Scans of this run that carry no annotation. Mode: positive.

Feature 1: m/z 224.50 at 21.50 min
205.159 100
149.022 90
220.180 34
93.069 28
105.068 24
219.178 22
187.147 21
119.083 21
159.067 20
81.070 19
206.160 19
133.098 18
79.054 18
163.147 18

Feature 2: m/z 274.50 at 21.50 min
149.023 100
150.026 14
205.085 7
256.299 6
81.071 5
57.071 4
270.281 4
121.029 3
95.086 3
263.238 3
67.054 3
147.118 3
245.225 3
151.109 3

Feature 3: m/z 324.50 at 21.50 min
313.273 100
239.235 33
314.278 33
309.243 22
304.302 20
312.365 17
291.232 13
57.070 13
279.231 13
147.082 12
151.098 12
249.186 11
321.237 11
95.086 11

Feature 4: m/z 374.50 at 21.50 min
338.342 100
149.024 65
195.123 37
353.271 28
355.077 27
339.343 21
133.092 20
371.304 19
354.275 18
371.102 17
371.254 15
355.285 15
311.185 15
349.279 15

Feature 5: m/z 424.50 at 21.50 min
415.319 100
403.329 98
405.342 86
417.334 75
385.309 69
421.339 59
389.329 50
239.148 45
181.050 43
413.341 42
311.184 42
419.329 40
377.334 40
387.327 40

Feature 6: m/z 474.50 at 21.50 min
449.361 100
431.351 92
467.370 76
405.368 61
417.350 61
413.341 57
415.336 54
463.340 53
389.340 49
403.354 49
279.231 45
447.345 44
433.362 44
435.359 42

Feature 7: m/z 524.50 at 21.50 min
505.329 100
501.392 71
507.345 61
519.403 60
503.315 54
515.372 53
506.335 46
513.354 40
517.386 38
503.406 37
509.377 36
475.379 34
521.419 32
493.390 30

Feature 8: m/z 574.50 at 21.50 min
557.365 100
559.391 92
550.629 75
551.373 61
561.412 56
558.369 40
552.384 35
560.396 33
555.354 31
553.383 30
551.632 29
562.417 25
517.391 24
519.406 24

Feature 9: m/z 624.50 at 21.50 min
607.436 100
605.428 98
610.182 93
617.381 90
603.411 90
621.416 88
601.394 86
355.070 76
611.183 67
611.339 66
609.461 64
619.403 64
620.432 64
615.350 61

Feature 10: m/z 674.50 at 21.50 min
184.074 100
663.435 65
651.453 53
545.313 53
657.420 47
661.418 42
665.439 40
664.439 40
323.188 31
601.374 30
652.456 29
658.428 27
650.448 26
527.305 26

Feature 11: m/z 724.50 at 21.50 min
701.558 100
184.073 99
702.562 49
703.571 40
704.570 19
185.076 12
680.444 12
707.512 9
713.469 8
715.551 7
681.448 6
719.542 6
705.583 5
682.440 5

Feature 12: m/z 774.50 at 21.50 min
772.576 100
767.543 99
768.542 70
184.074 65
756.556 49
769.535 38
751.564 29
755.551 26
757.535 26
754.531 25
761.543 22
758.556 21
708.470 20
770.508 18

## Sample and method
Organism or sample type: Homo sapiens
Instrument: TripleTOF 5600+
Clinical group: NASH with hepatocellular carcinoma
Material: serum
Method: SWATH positive mode
Title: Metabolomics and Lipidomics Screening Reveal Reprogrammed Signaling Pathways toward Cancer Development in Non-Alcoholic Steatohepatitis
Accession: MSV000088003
